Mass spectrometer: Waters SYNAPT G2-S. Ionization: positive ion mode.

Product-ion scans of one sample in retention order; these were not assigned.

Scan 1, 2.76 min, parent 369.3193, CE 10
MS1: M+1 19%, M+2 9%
71.905:41 112.112:56 115.959:53 145.849:44 163.849:44 178.047:70 207.182:74 236.856:41 255.851:44 329.805:53 351.307:97 369.322:100

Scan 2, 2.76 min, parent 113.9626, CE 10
60.214:82 70.890:100 79.190:88 106.099:88

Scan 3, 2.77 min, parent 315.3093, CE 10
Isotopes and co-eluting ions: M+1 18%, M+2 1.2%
129.138:14 136.884:15 164.914:14 220.001:68 241.223:20 315.308:100

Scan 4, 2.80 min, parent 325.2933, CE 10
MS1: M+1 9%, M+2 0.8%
82.060:26 95.085:31 112.111:65 129.136:44 135.116:33 144.037:54 198.890:63 224.898:35 251.209:100 283.977:48

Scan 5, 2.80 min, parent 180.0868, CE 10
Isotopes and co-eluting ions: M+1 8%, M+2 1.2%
75.997:31 96.976:69 97.964:45 97.969:100

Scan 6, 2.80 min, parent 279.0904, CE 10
185.926:18 201.047:49 202.044:11 218.856:7 279.089:100

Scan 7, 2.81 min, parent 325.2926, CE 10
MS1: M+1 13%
112.108:53 112.114:44 130.957:43 134.888:43 180.138:91 249.885:94 325.293:100

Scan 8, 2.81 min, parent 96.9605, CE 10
55.791:100 63.863:93

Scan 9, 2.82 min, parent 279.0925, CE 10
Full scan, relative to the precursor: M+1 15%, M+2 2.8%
82.111:38 105.930:36 136.979:36 158.164:38 184.947:59 200.857:38 201.048:75 201.054:63 203.054:100 207.872:38 216.073:90 253.167:38 262.737:59 279.090:82

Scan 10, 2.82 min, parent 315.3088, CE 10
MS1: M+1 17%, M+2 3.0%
75.896:22 119.101:24 187.953:30 194.909:52 196.868:29 218.849:32 222.955:43 225.191:24 238.220:100 275.097:33 276.155:24 280.891:24 298.142:24

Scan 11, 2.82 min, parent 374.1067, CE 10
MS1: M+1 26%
85.088:38 126.045:100 173.176:35 198.077:40 235.793:38 239.792:35 250.890:35 291.787:65 294.828:38

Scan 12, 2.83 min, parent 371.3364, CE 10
123.973:51 124.011:43 124.071:73 144.167:34 177.913:37 179.030:90 180.067:34 226.177:51 247.006:44 270.078:61 306.264:63 314.761:37 348.433:49 371.335:100

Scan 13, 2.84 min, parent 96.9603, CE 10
76.287:100

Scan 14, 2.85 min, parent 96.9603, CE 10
67.988:100 74.925:84

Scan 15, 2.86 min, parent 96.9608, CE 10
52.244:78 58.900:79 68.094:74 79.548:79 84.333:100 84.660:74

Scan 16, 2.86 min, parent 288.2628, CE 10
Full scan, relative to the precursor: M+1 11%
52.910:11 132.051:21 184.939:11 196.170:17 197.169:17 214.174:23 259.945:11 271.236:17 271.254:14 288.260:100

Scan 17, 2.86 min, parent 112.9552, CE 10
58.413:100 73.875:100 74.237:100 75.887:100

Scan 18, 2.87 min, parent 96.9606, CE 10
57.035:94 62.615:94 89.695:100

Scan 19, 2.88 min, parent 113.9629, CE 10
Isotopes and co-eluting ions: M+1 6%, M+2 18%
58.437:94 58.842:88 60.406:100 110.609:88

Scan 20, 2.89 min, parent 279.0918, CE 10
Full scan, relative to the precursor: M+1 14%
77.099:38 100.994:58 153.911:67 174.052:56 177.788:36 190.931:49 195.885:59 201.045:79 219.856:59 220.868:38 231.810:51 241.879:100 279.088:79

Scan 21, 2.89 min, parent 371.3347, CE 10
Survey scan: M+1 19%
69.032:19 70.085:19 98.984:19 112.109:29 151.113:27 176.180:34 203.001:19 215.029:34 307.061:42 320.317:20 357.804:49 371.332:100

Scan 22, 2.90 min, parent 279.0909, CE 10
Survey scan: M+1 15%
128.982:6 143.189:9 146.847:7 171.034:9 173.048:7 184.236:6 199.858:10 201.042:50 202.043:12 208.166:8 240.155:12 240.901:8 240.952:16 279.089:100

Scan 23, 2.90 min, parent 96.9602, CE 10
63.036:100 65.663:100 90.873:100

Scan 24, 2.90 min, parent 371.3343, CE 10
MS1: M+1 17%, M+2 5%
55.038:35 129.138:100 178.961:50 192.999:27 290.799:29 354.050:98 371.335:100

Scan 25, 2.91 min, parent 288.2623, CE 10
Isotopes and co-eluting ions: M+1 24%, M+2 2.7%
107.087:38 126.045:19 132.905:12 173.834:9 190.846:34 196.165:9 213.901:19 239.844:9 241.893:13 251.906:14 253.226:32 271.240:28 272.243:18 272.746:9 288.264:100

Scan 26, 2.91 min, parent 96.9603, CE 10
57.445:100 65.201:94 71.867:94 86.357:88 92.285:94

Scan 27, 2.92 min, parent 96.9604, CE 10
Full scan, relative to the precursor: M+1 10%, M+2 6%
53.933:71 55.082:76 66.497:77 91.880:77 95.155:100

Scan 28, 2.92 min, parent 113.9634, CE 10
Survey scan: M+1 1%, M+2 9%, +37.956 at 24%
66.196:100 72.896:100 105.681:100

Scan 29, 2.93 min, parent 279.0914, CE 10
84.079:24 195.877:32 219.936:49 237.859:44 279.091:100

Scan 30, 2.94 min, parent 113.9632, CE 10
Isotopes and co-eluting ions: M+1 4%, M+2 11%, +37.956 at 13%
59.018:33 70.675:33 71.901:100 77.746:36

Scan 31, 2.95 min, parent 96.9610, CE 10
57.400:88 60.644:100

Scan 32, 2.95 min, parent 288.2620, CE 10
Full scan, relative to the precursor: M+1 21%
55.999:39 87.893:42 119.844:39 126.099:42 149.908:67 157.897:44 220.871:86 222.841:92 247.895:58 248.891:97 271.070:94 271.234:100 271.243:89

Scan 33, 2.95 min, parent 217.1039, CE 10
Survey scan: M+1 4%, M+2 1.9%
83.103:34 118.919:100 120.947:57 136.944:41 138.077:43

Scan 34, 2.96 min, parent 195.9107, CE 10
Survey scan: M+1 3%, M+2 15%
52.096:52 61.006:48 70.676:45 77.031:68 97.562:47 151.348:100 160.468:48 170.229:52

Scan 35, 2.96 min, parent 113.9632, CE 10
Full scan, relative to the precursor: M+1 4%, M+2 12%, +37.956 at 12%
72.934:100 91.858:98

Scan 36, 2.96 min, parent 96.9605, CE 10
63.173:61 67.409:61 76.208:70 76.797:65 77.437:100 79.294:65 84.945:61 87.414:61

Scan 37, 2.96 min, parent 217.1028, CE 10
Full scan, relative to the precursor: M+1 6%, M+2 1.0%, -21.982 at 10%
63.956:41 118.920:58 138.934:100 205.895:53

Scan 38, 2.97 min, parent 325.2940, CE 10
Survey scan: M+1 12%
68.057:32 112.111:44 129.135:24 129.973:15 180.139:50 246.892:30 253.223:36 254.228:43 292.981:14 323.653:14 325.290:100

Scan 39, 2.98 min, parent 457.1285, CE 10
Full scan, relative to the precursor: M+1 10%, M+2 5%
94.982:10 126.010:10 183.134:9 224.875:38 315.692:24 323.359:12 349.061:9 359.079:12 389.031:9 418.477:9 457.124:100

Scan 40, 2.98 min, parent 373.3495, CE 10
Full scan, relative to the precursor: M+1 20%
67.968:6 107.044:15 130.835:6 154.933:7 196.837:19 232.848:7 294.797:8 297.083:12 300.273:6 328.180:7 338.172:6 356.337:9 363.006:6 373.354:100
